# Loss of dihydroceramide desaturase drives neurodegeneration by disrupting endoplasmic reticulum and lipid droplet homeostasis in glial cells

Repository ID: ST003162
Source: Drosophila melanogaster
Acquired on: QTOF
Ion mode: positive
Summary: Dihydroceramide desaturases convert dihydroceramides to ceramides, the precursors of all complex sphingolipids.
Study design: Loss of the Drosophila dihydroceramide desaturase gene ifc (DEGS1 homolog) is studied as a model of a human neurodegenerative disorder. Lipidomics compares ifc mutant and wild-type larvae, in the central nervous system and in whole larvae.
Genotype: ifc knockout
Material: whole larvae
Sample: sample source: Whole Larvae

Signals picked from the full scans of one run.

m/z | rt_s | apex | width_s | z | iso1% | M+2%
218.211 | 109 | 3.2e3 | 4 | - | - | -
229.149 | 109 | 2.0e3 | 4 | - | - | -
160.181 | 109 | 2.0e3 | 21 | - | - | -
89.060 | 109 | 1.5e3 | 5 | - | - | -
107.071 | 109 | 1.4e3 | 4 | - | - | -
382.280 | 110 | 6.2e3 | 4 | 1 | 27 | -
264.181 | 110 | 5.1e3 | 4 | - | - | -
221.175 | 110 | 3.2e3 | 5 | - | - | -
293.196 | 110 | 3.6e3 | 4 | 1 | 21 | -
315.178 | 110 | 3.3e3 | 4 | - | - | -
233.165 | 110 | 2.5e3 | 5 | - | - | -
310.224 | 110 | 2.4e3 | 4 | - | - | -
387.235 | 110 | 1.9e3 | 4 | - | - | -
331.152 | 110 | 1.9e3 | 5 | - | - | -
288.290 | 110 | 1.7e3 | 23 | - | - | -
287.183 | 111 | 2.4e3 | 4 | - | - | -
171.149 | 111 | 7.2e3 | 4 | 1 | 11 | -
265.201 | 111 | 4.8e3 | 4 | - | - | -
243.157 | 111 | 2.8e3 | 7 | - | - | -
405.225 | 111 | 2.8e3 | 5 | 1 | 26 | -
389.252 | 112 | 5.1e3 | 5 | 1 | 19 | -
367.269 | 112 | 4.8e3 | 4 | - | - | -
713.422 | 112 | 1.6e3 | 4 | 1 | 42 | -
1014.545 | 112 | 1.0e4 | 5 | 2 | 131 | -
104.134 | 112 | 6.1e3 | 11 | - | - | -
274.274 | 112 | 2.4e3 | 24 | - | - | -
1016.537 | 112 | 1.9e3 | 3 | - | - | -
334.215 | 113 | 2.6e3 | 6 | - | - | -
131.111 | 113 | 1.9e3 | 21 | - | - | -
60.080 | 114 | 6.1e3 | 26 | - | - | -
416.337 | 114 | 4.0e3 | 4 | 1 | 26 | -
425.137 | 114 | 3.7e3 | 4 | 1 | 22 | -
475.281 | 114 | 1.8e3 | 3 | 1 | 43 | -
387.181 | 114 | 3.0e3 | 4 | - | - | -
295.147 | 114 | 1.6e3 | 9 | - | - | -
313.163 | 115 | 9.2e3 | 4 | 1 | 15 | -
308.208 | 115 | 6.6e3 | 4 | 1 | 25 | -
291.181 | 115 | 6.0e3 | 4 | - | - | -
85.101 | 115 | 5.6e3 | 25 | - | - | -
158.089 | 115 | 2.4e3 | 5 | - | - | -
